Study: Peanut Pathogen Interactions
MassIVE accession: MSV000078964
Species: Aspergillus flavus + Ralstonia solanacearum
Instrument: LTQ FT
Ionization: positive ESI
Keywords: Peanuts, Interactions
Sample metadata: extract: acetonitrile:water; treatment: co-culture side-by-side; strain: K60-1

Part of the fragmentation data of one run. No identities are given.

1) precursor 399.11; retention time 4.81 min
175.153,58;
215.077,90;
229.227,75;
250.068,213;
251.067,98;
253.119,57;
267.009,74;
269.040,55;
279.015,236;
281.082,59;
284.002,126;
285.071,86;
286.101,150;
298.067,139;
299.082,87;
315.071,101;
327.014,91;
330.913,57;
338.953,700;
340.174,61;
341.192,57;
352.435,100;
353.170,135;
355.118,99;
356.282,154;
357.027,282;
363.014,122;
367.079,59;
371.041,134;
380.160,336;
381.090,999;
382.069,354;
383.152,151;
384.185,54;
389.463,239;
390.362,164

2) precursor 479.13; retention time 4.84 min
263.061,66;
298.153,71;
305.072,299;
316.105,69;
317.178,207;
331.118,75;
347.135,93;
348.149,87;
349.131,86;
350.171,129;
359.127,107;
363.116,129;
364.064,132;
365.261,88;
366.171,81;
375.123,66;
381.064,82;
388.968,90;
390.115,61;
391.131,59;
393.257,102;
407.075,81;
416.148,80;
418.365,84;
419.095,377;
432.058,67;
433.073,99;
434.178,187;
435.226,259;
442.092,117;
443.085,115;
460.153,952;
461.116,999;
462.095,107;
469.475,281;
470.285,172

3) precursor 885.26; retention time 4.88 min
439.068,61;
512.338,66;
551.006,68;
568.952,78;
591.548,64;
596.475,59;
647.173,84;
662.927,92;
666.909,75;
682.679,100;
689.226,105;
711.464,82;
721.655,70;
722.402,95;
723.126,160;
748.270,101;
755.298,64;
756.147,95;
769.338,165;
774.992,77;
780.353,111;
786.023,69;
787.033,59;
795.449,128;
797.042,110;
804.276,109;
825.042,89;
834.299,76;
840.423,90;
849.899,58;
853.438,138;
854.813,116;
862.414,90;
866.293,999;
867.352,596;
875.078,167

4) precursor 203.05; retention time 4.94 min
86.005,40;
106.845,33;
112.901,29;
116.036,29;
116.902,62;
126.987,53;
129.062,59;
134.973,45;
143.003,106;
146.924,32;
157.066,302;
158.067,60;
159.083,100;
161.020,85;
170.948,53;
173.000,34;
175.120,116;
176.980,22;
184.965,999;
186.111,41;
193.228,37;
193.889,135

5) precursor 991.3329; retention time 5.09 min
506.129,202;
591.314,163;
611.386,185;
648.481,194;
667.350,213;
668.214,242;
669.184,485;
671.148,214;
711.071,279;
745.200,162;
749.469,369;
774.326,173;
774.958,187;
790.252,180;
795.140,186;
811.328,177;
821.038,167;
829.195,356;
830.130,213;
831.142,633;
833.248,161;
863.327,302;
873.123,446;
893.250,459;
903.172,165;
910.384,195;
911.422,311;
920.411,178;
925.059,174;
927.551,165;
931.330,420;
943.173,177;
946.639,395;
947.515,491;
973.174,999;
974.224,825

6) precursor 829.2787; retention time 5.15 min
344.330,147;
506.707,90;
579.710,87;
587.239,88;
595.485,76;
600.316,78;
627.189,84;
631.343,92;
643.071,82;
649.125,141;
667.135,155;
668.079,258;
669.154,93;
682.387,95;
685.703,82;
687.857,77;
696.239,76;
697.443,95;
701.228,83;
711.145,83;
714.366,158;
715.258,94;
722.346,78;
727.131,79;
730.315,74;
741.061,125;
748.699,226;
749.540,165;
769.343,140;
784.508,73;
785.238,243;
793.417,83;
797.145,104;
811.306,999;
812.151,330;
812.863,211

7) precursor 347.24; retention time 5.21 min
129.077,122;
130.034,34;
140.090,76;
147.031,79;
159.040,28;
184.946,796;
203.084,78;
216.080,34;
226.986,30;
228.137,38;
232.021,60;
233.139,26;
238.063,31;
249.094,40;
258.245,25;
259.062,45;
260.939,67;
272.109,52;
272.968,41;
274.868,88;
278.997,27;
285.099,37;
287.065,144;
291.058,26;
301.198,77;
302.130,25;
303.148,122;
311.035,48;
312.137,42;
315.035,28;
317.038,105;
319.049,69;
329.068,999;
330.138,126;
337.927,169;
338.801,26

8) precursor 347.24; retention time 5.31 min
129.011,100;
129.986,24;
140.113,32;
147.009,86;
175.199,25;
184.978,999;
201.117,30;
203.098,94;
216.139,32;
228.103,27;
231.068,25;
232.247,46;
233.243,29;
244.917,27;
249.120,36;
257.050,28;
259.137,37;
261.202,54;
272.233,37;
273.142,28;
274.291,38;
275.136,56;
278.929,32;
285.040,37;
287.138,151;
290.952,33;
301.069,100;
302.349,36;
303.197,100;
310.866,71;
317.004,126;
319.135,83;
329.070,905;
330.178,91;
337.891,136;
338.757,32

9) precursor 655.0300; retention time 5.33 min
339.014,83;
409.225,75;
474.084,216;
474.937,104;
491.166,102;
492.207,330;
493.166,190;
507.259,78;
508.270,109;
509.163,225;
510.281,440;
522.247,143;
524.945,83;
526.189,149;
534.286,75;
535.041,118;
539.281,129;
540.879,183;
551.032,136;
554.152,78;
564.274,94;
565.173,99;
566.165,120;
567.313,110;
592.264,89;
594.231,160;
595.139,145;
608.435,99;
610.089,314;
611.135,147;
618.581,107;
624.200,125;
626.449,87;
636.185,999;
637.196,618;
645.393,77

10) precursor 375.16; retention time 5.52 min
129.069,120;
147.014,75;
186.154,64;
228.042,123;
243.059,77;
244.063,66;
246.189,94;
247.173,68;
256.189,58;
260.107,72;
261.217,125;
275.123,61;
285.165,201;
287.285,68;
291.127,112;
300.049,128;
301.124,111;
304.109,70;
313.072,72;
314.090,114;
315.091,163;
317.039,117;
318.389,65;
329.019,265;
329.929,80;
331.139,339;
332.143,62;
333.159,97;
339.204,158;
343.037,101;
344.831,83;
347.017,145;
356.237,422;
357.119,999;
358.118,188;
365.830,218

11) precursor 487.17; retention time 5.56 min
222.196,87;
240.085,78;
260.275,76;
268.243,105;
272.138,75;
323.108,81;
325.133,91;
338.266,76;
339.345,165;
353.059,77;
355.219,158;
361.203,113;
367.200,107;
371.180,190;
372.191,78;
373.220,100;
375.093,82;
389.227,110;
397.004,99;
399.089,129;
413.372,78;
414.915,111;
427.260,87;
429.239,184;
440.481,117;
441.157,154;
442.177,282;
443.294,166;
450.255,84;
455.713,210;
456.914,87;
468.226,922;
469.186,999;
469.985,130;
474.553,132;
477.370,180

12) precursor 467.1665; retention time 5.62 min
245.116,194;
286.118,43;
297.169,43;
304.370,47;
305.068,304;
306.197,93;
336.102,96;
337.064,63;
338.083,66;
339.169,48;
347.092,229;
348.093,64;
352.104,76;
353.168,86;
354.201,56;
362.172,114;
367.199,45;
369.089,51;
377.204,44;
386.317,45;
406.375,56;
407.117,387;
408.126,110;
421.102,81;
422.182,58;
423.183,168;
424.223,90;
431.106,81;
432.131,79;
435.259,58;
437.185,50;
449.178,999;
450.141,572;
451.159,77;
458.491,315;
459.251,80
